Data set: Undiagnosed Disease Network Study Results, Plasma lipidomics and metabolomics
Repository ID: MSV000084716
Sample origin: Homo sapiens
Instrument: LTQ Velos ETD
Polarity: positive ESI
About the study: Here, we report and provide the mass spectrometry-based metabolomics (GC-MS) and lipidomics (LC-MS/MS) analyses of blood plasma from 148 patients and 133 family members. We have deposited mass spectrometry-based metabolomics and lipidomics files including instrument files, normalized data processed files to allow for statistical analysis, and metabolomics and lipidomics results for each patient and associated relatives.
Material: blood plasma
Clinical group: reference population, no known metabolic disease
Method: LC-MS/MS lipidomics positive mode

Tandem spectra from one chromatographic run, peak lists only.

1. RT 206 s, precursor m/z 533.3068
403.3345:33 419.3962:10 433.3637:8 435.0461:10 445.3844:11 459.3656:11 461.4966:9 473.3943:28 475.3997:20 489.4172:9 491.0738:7 497.4897:10 498.3474:25 501.4181:11 515.2418:100 516.2906:46 522.0837:8 524.9755:43

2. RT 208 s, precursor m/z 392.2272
97.0898:23 99.0069:27 111.0425:16 113.0165:35 115.0820:16 123.1025:18 149.0757:15 157.1131:30 171.1481:10 210.1244:95 262.2374:11 329.2656:23 332.2794:12 341.1259:13 357.1835:34 373.2695:27 374.2982:81 375.1486:100

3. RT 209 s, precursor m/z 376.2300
97.0212:12 99.0403:38 101.1266:7 111.1173:8 113.1282:10 115.0908:8 123.0612:8 141.1620:8 157.0213:49 169.1325:9 299.2408:8 313.0164:7 316.2816:6 331.1602:7 341.1410:39 357.4139:7 358.3614:29 359.1978:100

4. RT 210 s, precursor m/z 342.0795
85.0371:5 163.1780:5 170.0980:4 180.1578:4 181.1442:6 209.1024:5 210.1732:4 267.1191:5 268.2489:4 279.2254:5 282.2535:5 283.1838:27 296.3047:11 297.2017:17 306.2020:8 307.1995:7 324.0533:100 325.1870:47

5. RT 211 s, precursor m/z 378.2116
85.0627:20 97.1183:33 99.0388:65 101.0916:20 109.0808:15 113.1021:38 115.0988:79 123.0810:40 125.1374:17 141.0392:24 157.1032:48 248.2451:37 290.3211:17 318.2977:18 343.1494:32 359.2751:27 360.2262:93 361.1266:100

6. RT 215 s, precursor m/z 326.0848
123.0891:10 139.1574:10 193.0897:14 237.2238:13 251.2563:10 263.3239:10 265.2043:20 266.2534:10 267.2064:18 279.2748:28 280.2584:12 281.1853:14 283.2838:9 289.2766:17 290.2298:19 307.2209:95 308.2669:100 309.2302:29

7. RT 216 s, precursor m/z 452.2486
97.1038:9 99.1311:18 111.1265:10 113.0287:18 123.1631:12 157.0242:9 322.2777:10 364.2979:9 387.2191:14 388.2565:53 391.4406:9 392.3159:11 395.1326:41 396.2204:73 433.2892:44 434.3025:100 435.2494:19 443.7883:11

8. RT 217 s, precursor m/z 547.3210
357.3114:8 403.3417:7 417.2542:34 418.2855:8 443.3416:7 449.1751:9 459.4591:7 471.3429:8 487.3688:14 489.3596:15 501.3329:11 503.4220:7 511.2172:13 512.3508:17 528.4650:18 529.4233:100 530.3103:58 538.5581:7

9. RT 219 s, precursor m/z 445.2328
255.2009:13 271.1929:20 311.2147:8 313.3439:9 345.2850:7 357.0596:8 381.1827:12 385.2309:19 387.2378:12 389.1699:8 399.3623:18 401.4096:7 409.4546:22 410.3583:14 427.3215:100 428.2505:61 429.1274:44 436.8663:25

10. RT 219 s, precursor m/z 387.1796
97.0334:4 105.0431:100 109.0137:3 119.0452:8 127.0173:16 137.0087:3 144.9948:4 233.1860:5 245.1269:4 255.1251:3 263.0892:16 265.0958:9 281.0903:39 331.1378:4 341.3064:3 351.2953:3 369.2372:15 370.2464:4

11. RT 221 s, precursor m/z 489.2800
255.1439:11 357.2712:8 359.2356:13 375.2947:8 401.2571:10 415.3351:8 426.3321:8 429.3223:20 431.2696:7 443.3743:11 445.2379:10 453.2830:24 454.3332:23 470.4327:13 471.3547:100 472.2732:65 477.8901:8 480.7690:65

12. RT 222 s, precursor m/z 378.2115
95.1217:13 97.1145:61 99.0381:70 111.1414:24 113.0598:28 115.1136:38 123.0456:37 155.1359:12 158.9918:13 165.1416:12 185.1406:11 231.1269:12 248.2691:35 318.2302:24 327.1265:12 343.3161:20 360.2968:53 361.2515:100

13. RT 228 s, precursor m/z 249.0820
118.1356:18 132.1540:69 137.1025:8 139.1335:5 151.1539:5 161.2028:12 185.1560:5 187.1769:13 189.1659:19 191.0997:20 193.1853:8 203.2420:23 207.1729:22 213.2171:12 221.1482:12 230.1548:5 231.1641:100 232.0644:5

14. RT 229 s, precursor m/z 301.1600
106.0647:17 240.2318:100 255.1151:18 283.1319:14 283.1705:17 283.2050:25

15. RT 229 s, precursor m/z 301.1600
101.0355:5 113.0670:5 171.0616:6 181.1665:5 187.1356:7 201.0555:8 213.1115:10 240.2735:34 241.1804:12 243.1571:10 245.1689:8 255.0934:28 257.2787:7 259.1364:19 265.2553:15 273.3252:12 283.1389:100 284.1678:41

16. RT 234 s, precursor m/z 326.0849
123.1548:11 139.1564:5 183.0306:5 192.1707:5 196.2138:11 237.2843:17 251.2263:7 265.1480:9 267.2974:7 279.2703:18 280.2852:18 281.2552:6 289.2902:13 290.2908:9 291.3523:6 307.2726:61 308.1857:100 309.2076:15

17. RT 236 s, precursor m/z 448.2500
99.0242:17 109.0592:13 113.0940:14 115.0137:14 123.1355:17 157.0513:13 169.0540:28 204.1838:14 318.2011:33 371.1123:16 385.2676:12 392.1070:41 403.1753:57 412.4166:11 413.1775:27 429.2974:34 430.3431:66 431.2178:100

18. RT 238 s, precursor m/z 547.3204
343.2508:8 359.0911:7 413.2619:10 417.2218:38 418.2413:12 449.2177:11 459.3423:12 483.3539:7 487.1711:19 501.4513:8 503.1980:8 511.3267:13 512.2897:14 515.3680:8 528.5783:22 529.3667:100 530.3283:58 538.1877:10

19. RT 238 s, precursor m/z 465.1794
331.1534:4 335.2860:1 351.1465:2 377.2137:3 387.1981:65 405.2779:2 407.2670:1 409.0764:42 419.3319:1 429.3264:2 433.1417:100 446.4812:3 447.3400:11 448.2864:1

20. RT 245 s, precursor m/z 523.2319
279.1949:9 323.2428:10 335.2802:15 351.2650:17 393.2508:20 409.3033:11 425.2256:10 435.3219:16 447.4724:10 449.3642:9 463.2069:35 465.3001:100 477.4418:11 487.4606:12 504.4804:27 505.3608:63 506.2302:14 515.0026:17

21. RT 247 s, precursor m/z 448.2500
97.1247:5 109.1449:4 115.0314:6 123.0878:6 137.0596:3 141.1729:5 157.0735:6 169.0583:10 204.1390:4 318.2156:12 371.3073:5 391.3018:4 392.1635:100 403.2416:4 413.3049:10 429.4225:14 430.4403:23 431.2799:29

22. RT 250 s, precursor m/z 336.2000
95.1325:6 97.1001:9 100.9805:6 113.0670:6 115.1461:15 189.0379:6 222.1807:16 248.2220:6 260.2561:6 273.2581:5 276.1333:14 277.1329:6 290.2505:11 294.2647:7 300.1834:11 301.1941:10 318.2133:100 319.2718:41

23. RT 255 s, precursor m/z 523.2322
309.1368:9 323.2666:7 337.2490:7 349.3100:6 351.2780:6 393.1363:19 409.1269:7 421.0891:8 425.1428:7 435.4400:7 447.4822:17 449.2653:8 463.2379:13 465.2245:100 487.3977:11 504.4016:20 505.3388:48 506.3850:6

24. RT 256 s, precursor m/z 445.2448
109.0998:56 113.0589:66 123.0421:62 133.0859:59 139.0753:53 179.1069:49 183.0638:54 197.0797:58 204.1577:54 237.1497:51 253.0691:47 274.3099:49 313.1676:63 352.1675:59 385.3009:48 408.8089:52 409.3074:54 427.3193:100

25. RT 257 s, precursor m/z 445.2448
123.1029:7 255.0252:11 313.2084:9 325.3265:6 329.1242:9 357.3115:8 363.2027:7 368.2794:6 385.1891:15 387.2655:12 399.3439:16 401.3349:6 409.3520:22 410.3902:9 426.4618:14 427.3228:100 428.3054:57 429.0862:41

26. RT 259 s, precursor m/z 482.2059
293.2546:3 294.3122:3 295.2280:5 309.2015:4 351.2180:4 352.2853:3 419.3827:7 421.2585:5 422.3184:5 423.3058:3 424.3663:4 436.4977:3 437.2971:3 447.2910:5 449.3825:4 463.3446:12 464.5372:37 465.3051:100

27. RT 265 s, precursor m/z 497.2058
197.0410:12 245.1161:1 301.1971:3 370.2332:2 371.2628:2 401.2642:42 409.1590:3 419.2581:100 439.1713:5 440.1836:17 441.1791:9 447.2067:24 465.2002:54 479.2810:25

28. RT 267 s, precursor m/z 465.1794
331.1931:4 369.2559:1 377.1373:2 387.2500:66 408.2954:2 409.1922:35 433.1870:100 433.8555:2

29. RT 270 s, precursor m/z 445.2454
225.1832:7 299.0089:4 313.2781:11 329.3165:6 345.2238:6 369.1865:4 382.3609:6 383.3131:7 385.3080:14 387.0380:6 399.2852:6 409.3391:22 410.2937:7 417.4145:9 427.2802:100 428.2393:29 429.2214:30 436.8346:13

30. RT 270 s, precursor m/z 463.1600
147.1167:1 275.0077:13 351.0389:21 407.1011:100 463.1633:27

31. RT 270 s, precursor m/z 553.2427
309.2649:2 351.2175:2 379.3414:3 409.1786:2 423.3944:4 439.2863:3 463.3196:3 465.2645:18 466.1720:13 479.3498:2 493.2574:4 495.2152:100 509.4055:3 517.4357:2 534.3650:6 535.3793:12 536.4243:3 543.8984:3

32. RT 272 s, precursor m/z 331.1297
83.0810:9 101.1321:4 175.0091:70 181.0100:7 227.0586:8 231.0700:41 253.1193:2 270.3065:1 271.1881:2 275.0930:100 285.2448:2 295.2557:1 301.2130:3 313.2330:10 314.2077:2

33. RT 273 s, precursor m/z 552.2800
181.1490:5 293.0579:4 306.3713:4 307.3200:4 362.4437:5 377.3495:4 379.2809:4 463.3637:4 465.2273:100 491.3590:5 492.4336:7 493.2958:4 494.4473:6 517.4379:5 533.4226:14 534.4529:21 535.3500:18 543.9712:14

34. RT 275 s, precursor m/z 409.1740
123.1112:10 223.0747:7 237.0752:7 265.2314:7 279.1859:7 295.2398:7 321.1021:10 331.1434:40 347.3372:7 349.2040:24 351.1749:14 352.0687:10 353.0740:11 363.2364:15 373.3654:12 377.0702:64 390.3397:15 391.2640:100

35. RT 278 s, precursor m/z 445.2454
239.0391:8 245.0400:9 255.1578:27 257.0916:8 275.0205:9 307.2680:8 311.2788:7 359.1460:8 363.3344:9 385.3262:20 389.2839:8 403.3672:14 410.3260:8 426.4488:12 427.4465:100 428.3588:32 429.3089:26 435.3474:9

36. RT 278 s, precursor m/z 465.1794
331.1882:4 369.3439:1 377.2417:3 387.2100:61 387.8592:2 405.3692:1 409.1486:32 433.2059:100 447.3424:4

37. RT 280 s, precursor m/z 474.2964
123.0793:8 137.1068:6 155.1617:5 169.1498:8 344.1803:8 385.2264:6 387.2217:28 399.3528:5 411.2511:8 421.2870:5 423.2639:7 429.3393:5 437.3592:10 438.4326:10 439.2713:37 455.4057:26 456.3473:27 457.2554:100

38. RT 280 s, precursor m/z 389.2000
95.1084:2 164.0125:2 175.0151:3 176.0186:2 177.0204:3 178.2003:2 233.0791:2 277.0719:4 306.6945:2 331.1299:4 332.1335:34 333.1358:100 389.1969:48

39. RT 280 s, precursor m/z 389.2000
331.2791:12 332.2210:59 333.1697:100 371.3541:2

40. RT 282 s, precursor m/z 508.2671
122.0788:100 123.1228:7 141.1572:5 157.1460:6 319.2739:6 335.2119:4 339.2373:9 378.3037:10 393.3280:4 445.3537:5 447.2919:8 448.3537:7 449.2605:8 450.2723:5 473.2464:6 489.3935:24 490.3961:34 491.3035:13

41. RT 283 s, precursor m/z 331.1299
83.0461:9 101.0238:5 174.9739:70 181.0566:8 227.0615:8 231.0547:42 243.1868:1 275.0604:100 275.7179:3 295.1943:1 301.1395:3 313.3360:6

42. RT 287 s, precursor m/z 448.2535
109.0815:21 113.0553:18 115.0438:22 123.0337:23 141.1356:17 156.9759:20 169.0865:40 318.2296:51 353.2828:36 355.6643:35 391.1692:52 392.1535:28 403.2949:18 411.3782:20 413.2273:37 429.3694:80 430.3730:93 431.2415:100

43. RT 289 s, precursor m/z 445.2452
288.3441:10 289.2426:10 325.2279:21 329.2323:11 341.2112:12 357.2738:13 369.4172:11 382.3185:15 383.3273:16 385.2823:16 387.0649:14 400.3717:11 409.3968:26 410.4646:10 427.4261:100 428.2611:58 429.1711:50 436.9724:12

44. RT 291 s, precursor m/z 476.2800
99.0664:4 110.9965:4 113.0094:10 123.0616:14 157.0364:8 215.1159:6 329.2470:6 346.2683:13 399.2763:9 401.2961:5 413.3392:5 416.3938:4 420.3431:5 439.4548:6 441.2765:17 457.3631:14 458.4032:22 459.3005:100

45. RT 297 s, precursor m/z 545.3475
269.1758:16 355.1678:12 415.2224:24 425.2684:12 445.2476:13 457.2742:27 468.4251:23 469.4293:12 478.4281:16 485.2607:37 487.2542:25 499.3743:15 501.2688:20 509.3828:17 510.3232:23 526.6766:32 527.4105:100 528.3629:93

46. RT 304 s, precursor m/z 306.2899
97.0889:8 123.0912:8 125.1402:11 157.0839:10 169.1791:8 189.1469:8 207.1686:16 243.2516:20 246.2574:12 247.2859:5 248.1351:9 260.2544:9 262.2107:7 271.1971:14 278.2427:8 287.2997:6 288.2416:100 289.1353:98

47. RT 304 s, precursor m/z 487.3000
319.1087:10 375.1712:100 431.2342:25

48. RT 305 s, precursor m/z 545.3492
96.0804:100 97.0837:29 123.0423:2 123.1136:1 133.0629:1 146.8590:1 171.2062:2 184.0735:3 195.0941:1 197.0789:2 239.2164:1 353.1758:1 365.0477:1 393.0859:2 394.0913:3 423.3917:1 429.7126:1 545.3490:1

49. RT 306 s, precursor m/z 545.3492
393.1276:15 415.1929:31 449.1583:31 450.1980:32 455.3476:20 457.3249:16 468.3915:19 469.3521:18 478.1431:21 485.2017:25 486.4271:14 487.3018:17 488.2703:14 509.4326:14 510.3710:27 526.6434:38 527.3287:100 528.3181:63

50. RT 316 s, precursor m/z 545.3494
269.0617:3 299.6931:5 365.9605:8 415.4258:4 444.8783:7 454.4489:4 478.3900:10 485.2736:8 487.4031:4 491.6891:4 506.4674:4 509.4622:7 510.3820:7 526.5701:6 527.4319:35 528.4260:15 536.2848:100 537.0134:13

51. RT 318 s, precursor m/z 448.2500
97.1042:13 99.0625:24 109.0418:13 111.1114:13 113.1503:14 115.1328:18 123.1051:17 157.1035:19 169.1596:28 204.0597:15 318.2133:47 355.7157:66 403.3165:22 412.4316:17 413.2883:52 429.4243:42 430.3829:88 431.2884:100

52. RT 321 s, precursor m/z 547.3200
303.0199:9 362.2086:10 417.3801:19 459.4099:13 470.4235:9 487.3492:25 489.4457:17 499.3771:13 501.4702:8 503.3750:10 511.3074:13 512.3923:10 528.5773:21 529.4200:100 530.3442:65 536.5731:12 538.3383:10 539.0168:12

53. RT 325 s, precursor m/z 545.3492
329.2978:11 359.1925:12 399.3342:10 411.3874:11 415.2737:14 428.8413:10 445.0479:38 473.2552:19 478.1734:100 485.2580:27 500.2593:10 509.3862:12 510.4146:17 526.0193:10 527.4348:90 528.3756:43 536.2535:81 537.0237:17

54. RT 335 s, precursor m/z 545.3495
272.3302:90 273.3042:100 295.3437:9 357.2185:9 415.4054:11 444.4656:12 447.3289:9 457.7560:15 459.3570:40 478.3730:15 481.2139:8 483.4619:13 485.3854:18 487.3661:14 510.3405:17 527.3345:94 528.3740:24 536.6274:17

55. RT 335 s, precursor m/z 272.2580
86.0906:3 87.0997:11 100.0855:100 104.0737:5 209.1449:1 216.1832:1 237.1573:3 254.2678:100 255.1371:43

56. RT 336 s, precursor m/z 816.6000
102.0673:16 117.0896:5 124.0796:5 133.0858:100 134.0887:7 177.1119:35 191.8753:4 199.1259:4 206.9206:4 213.7478:4 272.2582:58 274.0759:4 383.6672:4 527.2623:4 591.6014:4 648.3688:4 669.3732:4 813.8563:4

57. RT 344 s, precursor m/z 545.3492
181.2110:10 272.2817:14 273.2717:50 301.0332:11 345.2723:11 415.3163:20 444.7401:100 445.4454:46 450.7848:9 457.3974:11 482.3621:10 485.1726:17 487.4687:34 509.5392:24 510.4968:15 526.8015:40 527.5104:96 528.4993:35

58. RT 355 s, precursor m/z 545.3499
191.0457:7 211.2487:10 281.0370:8 297.1836:7 313.2310:7 375.2025:9 397.2928:7 415.2551:9 429.3776:8 455.4525:11 457.3118:7 485.2017:18 487.2048:7 509.2932:16 510.5127:7 527.3185:100 528.2571:41 536.7036:6

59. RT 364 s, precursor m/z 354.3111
103.0598:27 123.1074:7 175.0949:7 207.2546:10 252.0788:6 267.1460:6 280.2803:10 292.3298:8 294.1963:15 295.3435:7 296.2963:13 308.3268:16 310.3070:8 312.2250:7 318.2917:25 319.2911:28 336.2086:100 337.2340:30

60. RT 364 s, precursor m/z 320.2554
263.0467:24 264.0500:29 320.2554:100
